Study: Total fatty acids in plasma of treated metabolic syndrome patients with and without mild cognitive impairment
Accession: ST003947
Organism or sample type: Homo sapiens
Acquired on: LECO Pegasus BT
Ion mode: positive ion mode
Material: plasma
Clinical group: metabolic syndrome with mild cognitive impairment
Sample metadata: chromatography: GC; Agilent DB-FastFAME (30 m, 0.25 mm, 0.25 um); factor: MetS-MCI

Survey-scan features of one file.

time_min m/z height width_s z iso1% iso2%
5.53 74.015 7.3e1 158 - - -
8.38 74.036 7.6e3 139 - - -
8.38 87.044 4.8e3 116 - - -
8.76 55.054 1.8e2 61 - - -
12.19 74.015 5.4e1 96 - - -
13.28 55.054 3.3e3 77 - - -
14.86 67.054 3.2e3 32 - - -
14.86 79.054 1.4e3 32 - - -
18.93 79.054 3.8e3 16 - - -
22.46 55.054 8.9e2 2 - - -
